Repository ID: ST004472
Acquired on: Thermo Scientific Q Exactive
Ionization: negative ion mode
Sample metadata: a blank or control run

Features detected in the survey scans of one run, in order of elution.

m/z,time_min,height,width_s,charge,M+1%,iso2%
590.832,14.03,8.6e4,9,-,-,-
552.875,14.03,8.5e4,9,-,-,-
356.903,14.03,7.1e4,13,-,-,-
650.853,14.03,5.8e4,7,-,-,-
346.055,14.03,5.8e4,13,-,-,-
356.922,14.03,5.8e4,11,-,-,-
359.043,14.03,5.4e4,5,-,-,-
117.955,14.03,5.3e4,22,-,-,-
356.940,14.03,4.8e4,11,-,-,-
592.791,14.03,4.6e4,11,-,-,-
550.896,14.03,3.8e4,7,-,-,-
258.963,14.03,3.8e4,11,-,-,-
306.076,14.06,2.4e5,18,1,11,-
224.165,14.06,2.0e5,20,-,-,-
94.972,14.06,8.9e4,72,-,-,-
389.290,14.06,6.1e4,20,-,-,-
328.890,14.06,5.7e4,16,-,-,-
450.844,14.06,5.6e4,13,-,-,-
192.957,14.09,2.1e5,18,-,-,-
195.050,14.09,1.1e5,22,-,-,-
201.071,14.09,9.0e4,18,-,-,-
298.880,14.09,7.4e4,15,-,-,-
336.817,14.09,6.7e4,16,-,-,-
344.032,14.09,6.6e4,15,-,-,-
115.003,14.09,6.2e4,11,-,-,-
255.099,14.09,5.0e4,15,-,-,-
258.945,14.09,4.6e4,15,-,-,-
248.973,14.09,4.0e4,115,-,-,-
125.900,14.09,4.0e4,5,-,-,-
219.006,14.09,3.7e4,12,-,-,-
119.035,14.12,1.0e5,25,-,-,-
159.893,14.12,8.2e4,13,-,-,-
116.978,14.12,8.2e4,16,-,-,-
88.988,14.12,5.8e4,11,-,-,-
95.980,14.12,5.7e4,16,-,-,-
292.827,14.12,5.0e4,16,-,-,-
230.913,14.12,3.7e4,16,-,-,-
198.897,14.15,1.8e5,13,-,-,-
337.082,14.15,1.8e5,9,-,-,-
162.893,14.15,1.6e5,18,-,-,-
662.101,14.15,1.4e5,8,1,30,-
76.970,14.15,1.1e5,157,-,-,-
156.895,14.15,8.9e4,11,-,-,-
164.895,14.15,6.7e4,15,-,-,-
158.892,14.15,6.3e4,9,-,-,-
127.001,14.15,6.1e4,7,-,-,-
200.892,14.15,5.5e4,7,-,-,-
104.035,14.15,5.1e4,30,-,-,-
99.971,14.15,4.8e4,5,-,-,-
204.903,14.15,4.3e4,9,-,-,-
197.048,14.15,3.7e4,74,-,-,-
136.891,14.18,4.1e5,8,-,-,-
96.976,14.18,2.5e5,11,-,-,-
376.906,14.18,2.1e5,6,-,-,-
135.895,14.18,1.7e5,8,-,-,-
392.937,14.18,1.7e5,8,-,-,-
220.887,14.18,1.2e5,6,-,-,-
160.892,14.18,9.7e4,14,-,-,-
334.895,14.18,9.3e4,6,-,-,-
434.947,14.18,6.7e4,6,-,-,-
474.882,14.18,5.2e4,6,-,-,-
150.002,14.18,4.9e4,14,-,-,-
118.924,14.18,4.3e4,13,-,-,-
196.983,14.22,4.4e5,9,-,-,-
115.920,14.22,4.0e5,30,-,-,-
294.960,14.22,3.4e5,8,-,-,-
360.932,14.22,2.8e5,5,-,-,-
376.963,14.22,2.8e5,5,-,-,-
159.939,14.22,2.3e5,16,-,-,-
426.021,14.22,1.8e5,11,-,-,-
302.947,14.22,1.7e5,7,-,-,-
374.926,14.22,1.6e5,7,-,-,-
114.936,14.22,1.2e5,23,-,-,-
156.944,14.22,1.1e5,7,-,-,-
344.958,14.24,3.7e5,8,-,-,-
176.983,14.24,2.5e5,8,-,-,-
132.923,14.24,2.4e5,11,-,-,-
204.970,14.24,2.1e5,9,-,-,-
330.879,14.24,2.0e5,7,-,-,-
418.973,14.24,2.0e5,7,-,-,-
116.887,14.24,2.0e5,9,-,-,-
196.944,14.24,1.9e5,10,-,-,-
198.983,14.24,1.3e5,7,-,-,-
196.902,14.24,1.1e5,7,-,-,-
283.028,14.24,1.0e5,13,-,-,-
214.892,14.24,9.3e4,8,-,-,-
100.985,14.24,7.9e4,7,-,-,-
181.947,14.24,7.7e4,8,-,-,-
352.861,14.27,4.0e5,8,-,-,-
292.923,14.27,3.5e5,13,-,-,-
478.911,14.27,3.4e5,8,-,-,-
237.952,14.27,2.9e5,6,-,-,-
192.911,14.27,2.6e5,5,-,-,-
118.951,14.27,2.3e5,13,-,-,-
426.960,14.27,2.3e5,8,-,-,-
463.940,14.27,2.0e5,14,-,-,-
472.819,14.27,1.5e5,6,-,-,-
614.760,14.27,1.3e5,6,-,-,-
516.782,14.27,1.3e5,6,-,-,-
396.825,14.27,1.1e5,7,-,-,-
